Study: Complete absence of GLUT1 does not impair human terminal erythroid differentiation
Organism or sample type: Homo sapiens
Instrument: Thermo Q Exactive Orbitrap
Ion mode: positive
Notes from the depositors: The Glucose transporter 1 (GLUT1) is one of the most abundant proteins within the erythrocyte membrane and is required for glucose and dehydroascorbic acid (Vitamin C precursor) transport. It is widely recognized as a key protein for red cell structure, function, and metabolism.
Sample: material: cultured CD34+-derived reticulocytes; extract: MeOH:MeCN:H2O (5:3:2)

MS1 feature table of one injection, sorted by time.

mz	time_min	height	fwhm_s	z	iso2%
84.0644	4.14	3.1e4	5	-	-
92.0069	4.14	9.2e4	2	-	-
101.0119	4.14	5.4e4	2	-	-
89.0036	4.14	3.5e4	1	-	-
159.9456	4.14	2.8e4	21	-	-
112.9765	4.14	2.5e4	6	-	-
261.4905	4.14	2.4e4	4	-	-
71.9302	4.14	2.4e4	7	-	-
128.0706	4.14	2.0e4	2	-	-
94.9661	4.14	1.7e4	3	-	-
275.8883	4.16	2.5e4	3	-	-
148.0183	4.16	1.8e4	3	-	-
159.9649	4.16	7.1e4	17	-	-
187.9598	4.16	3.0e4	11	-	-
232.9799	4.16	2.4e4	22	-	-
608.0875	4.16	2.2e4	6	-	-
86.5062	4.17	7.0e4	18	-	-
100.9570	4.17	3.8e4	4	-	-
204.0865	4.17	2.8e4	13	-	-
295.8962	4.17	2.7e4	12	-	-
197.9922	4.17	2.3e4	5	-	-
201.0081	4.17	2.2e4	6	-	-
285.9100	4.17	2.0e4	2	-	-
243.8837	4.17	2.0e4	3	-	-
173.9847	4.17	1.9e4	5	-	-
156.9659	4.18	1.5e5	26	-	-
87.5063	4.18	9.5e4	8	-	-
236.9384	4.18	9.4e4	26	-	-
145.9296	4.18	9.4e4	23	-	-
159.9617	4.18	6.4e4	23	-	-
101.0121	4.18	4.8e4	11	-	-
177.0644	4.18	2.6e4	11	-	-
163.9979	4.18	2.3e4	2	-	-
80.9962	4.18	2.0e4	5	-	-
117.9351	4.19	1.3e5	31	-	-
136.0617	4.19	1.1e5	21	-	-
280.9606	4.19	2.3e4	5	-	-
146.1650	4.19	2.1e4	3	-	-
245.8548	4.19	2.1e4	3	-	-
194.1175	4.19	1.9e4	19	-	-
606.9191	4.20	2.6e4	15	-	-
313.9051	4.20	2.5e4	5	-	-
201.9722	4.20	2.2e4	6	-	-
140.9854	4.20	1.9e4	5	-	-
88.5038	4.20	1.8e4	3	-	-
100.9572	4.21	2.6e4	5	-	-
322.0767	4.23	2.2e4	6	-	-
276.1097	4.23	2.0e4	10	-	-
274.9013	4.23	1.7e4	6	-	-
152.9775	4.23	1.5e4	3	-	-
78.5011	4.24	9.4e4	5	-	-
168.9194	4.24	1.8e4	3	-	-
239.9054	4.24	1.4e4	4	-	-
69.4960	4.25	4.0e4	4	-	-
462.1459	4.25	3.0e4	24	-	-
114.9484	4.25	1.6e4	18	-	-
703.2130	4.25	1.5e4	3	-	-
87.5063	4.26	8.5e4	6	-	-
108.9142	4.26	1.9e4	17	-	-
91.0281	4.26	1.5e4	3	-	-
405.0091	4.26	1.5e4	4	-	-
223.1157	4.26	1.5e4	5	-	-
112.9766	4.27	1.6e4	4	-	-
100.9575	4.27	2.4e4	6	-	-
372.5447	4.27	2.3e4	7	-	-
248.8624	4.27	2.3e4	6	-	-
163.9979	4.27	1.8e4	19	-	-
758.2203	4.27	1.8e4	6	-	-
163.9401	4.28	1.0e5	40	-	-
210.9326	4.28	2.1e4	21	-	-
301.4738	4.28	1.8e4	5	-	-
447.1165	4.28	1.7e4	8	-	-
192.9794	4.28	1.7e4	4	-	-
201.0081	4.29	1.8e4	6	-	-
299.0615	4.29	1.7e4	2	-	-
158.0811	4.29	1.6e4	4	-	-
130.5218	4.30	1.5e4	2	-	-
149.9611	4.30	1.4e4	4	-	-
168.9193	4.31	1.8e4	14	-	-
177.9558	4.31	1.4e4	25	-	-
238.9274	4.32	1.9e4	4	-	-
608.0882	4.32	1.7e4	7	-	-
173.0783	4.32	1.3e4	6	-	-
110.5221	4.33	1.3e5	5	-	-
227.2003	4.33	1.3e4	3	-	-
87.5063	4.34	7.2e4	2	-	-
156.9747	4.34	1.2e4	10	-	-
97.0100	4.35	1.9e4	22	-	-
172.1524	4.35	1.3e4	4	-	-
703.2129	4.35	1.2e4	9	-	-
85.0403	4.35	1.5e4	3	-	-
201.9720	4.38	1.4e4	3	-	-
238.9274	4.38	1.4e4	7	-	-
197.0596	4.38	1.1e4	3	-	-
131.9699	4.38	1.3e4	13	-	-
144.1018	4.39	1.0e4	4	-	-
227.9826	4.40	1.1e4	3	-	-
100.9575	4.40	1.0e4	4	-	-
149.9528	4.40	2.5e4	17	-	-
151.9496	4.42	1.6e4	12	-	-
295.8962	4.42	1.2e4	6	-	-
331.2838	4.42	1.1e4	5	-	-
275.8885	4.42	1.1e4	4	-	-
380.2555	4.43	1.2e4	9	-	-
173.9847	4.43	1.1e4	24	-	-
181.9927	4.43	1.0e4	4	-	-
103.0870	4.44	1.2e4	4	-	-
152.9724	4.44	1.0e4	2	-	-
70.5151	4.45	1.3e4	8	-	-
608.0883	4.46	1.5e4	3	-	-
125.0026	4.46	1.2e4	7	-	-
83.0395	4.46	1.1e4	10	-	-
201.0081	4.46	1.1e4	3	-	-
285.9169	4.46	8.7e3	9	-	-
149.9611	4.47	1.4e4	21	-	-
192.9794	4.47	1.2e4	18	-	-
166.9430	4.47	1.2e4	23	-	-
97.0766	4.47	1.0e4	5	-	-
207.9851	4.47	1.1e4	5	-	-
206.0667	4.49	1.1e4	7	-	-
184.1445	4.49	9.2e3	5	-	-
90.9773	4.50	9.0e3	10	-	-
111.0098	4.50	1.2e4	5	-	-
197.1536	4.50	9.6e3	4	-	-
115.9644	4.52	2.1e5	10	-	-
141.9355	4.53	9.6e3	2	-	-
119.9753	4.54	1.2e4	20	-	-
97.0766	4.55	1.1e4	3	-	-
313.2733	4.55	1.2e4	5	-	-
97.0290	4.55	9.5e3	10	-	-
101.0120	4.56	1.5e4	3	-	-
85.0849	4.56	1.0e4	15	-	-
120.0558	4.56	9.5e3	6	-	-
121.0286	4.56	9.3e3	4	-	-
137.0596	4.56	9.3e3	11	-	-
89.0716	4.56	9.1e3	5	-	-
140.9854	4.56	8.8e3	7	-	-
170.9850	4.56	8.2e3	4	-	-
464.1299	4.56	8.1e3	3	-	-
97.0097	4.58	1.6e4	3	-	-
156.9746	4.58	9.9e3	18	-	-
128.1070	4.58	8.8e3	9	-	-
127.9795	4.58	8.2e3	7	-	-
101.0121	4.59	1.0e4	4	-	-
114.9484	4.59	1.0e4	4	-	-
106.0503	4.59	9.7e3	9	-	-
217.9596	4.60	1.1e4	4	-	-
217.0658	4.60	1.1e4	4	-	-
91.0509	4.62	1.3e4	26	-	-
97.0093	4.63	1.4e4	7	-	-
119.0857	4.63	8.8e3	5	-	-
110.1049	4.63	8.6e3	4	-	-
95.0498	4.65	7.3e3	4	-	-
115.0384	4.66	1.0e4	3	-	-
139.0390	4.66	8.4e3	4	-	-
134.0448	4.66	8.0e3	4	-	-
151.0418	4.67	1.0e4	7	-	-
135.0807	4.67	9.3e3	15	-	-
103.0394	4.68	1.0e4	22	-	-
97.0099	4.69	1.1e4	7	-	-
173.1172	4.69	8.9e3	12	-	-
372.5446	4.70	1.7e4	31	-	-
117.0913	4.70	9.9e3	23	-	-
596.1364	4.70	9.1e3	13	-	-
148.9533	4.70	8.8e3	4	-	-
113.0350	4.70	8.8e3	11	-	-
201.1849	4.70	7.7e3	4	-	-
79.9975	4.71	1.1e4	4	-	-
179.1068	4.71	9.1e3	5	-	-
380.2558	4.71	8.6e3	5	-	-
229.2162	4.71	7.6e3	6	-	-
91.0571	4.72	9.8e3	6	-	-
101.0239	4.72	8.8e3	9	-	-
464.1301	4.72	8.6e3	10	-	-
88.1128	4.72	9.8e3	7	-	-
119.0858	4.72	9.7e3	6	-	-
115.9644	4.73	1.3e5	17	-	-
91.0572	4.75	9.2e3	6	-	-
155.0703	4.75	8.9e3	9	-	-
684.2026	4.75	8.4e3	8	-	-
97.0290	4.76	8.7e3	12	-	-
73.0293	4.77	9.1e3	7	-	-
152.0705	4.77	8.6e3	4	-	-
195.1379	4.77	7.9e3	12	-	-
137.0596	4.78	8.2e3	10	-	-
97.0098	4.79	1.5e4	3	-	-
126.0664	4.79	8.8e3	4	-	-
90.0090	4.80	2.1e4	8	-	-
225.0156	4.80	1.0e4	10	-	-
230.8899	4.80	8.9e3	13	-	-
101.0238	4.80	8.2e3	5	-	-
115.0870	4.80	7.7e3	7	-	-
127.0501	4.80	7.5e3	4	-	-
120.0558	4.81	8.7e3	4	-	-
289.2010	4.82	1.0e4	12	-	-
131.9683	4.82	7.9e3	5	-	-
128.1070	4.83	7.8e3	4	-	-
152.9624	4.84	1.1e4	11	-	-
163.0753	4.84	8.4e3	18	-	-
133.0972	4.84	7.7e3	5	-	-
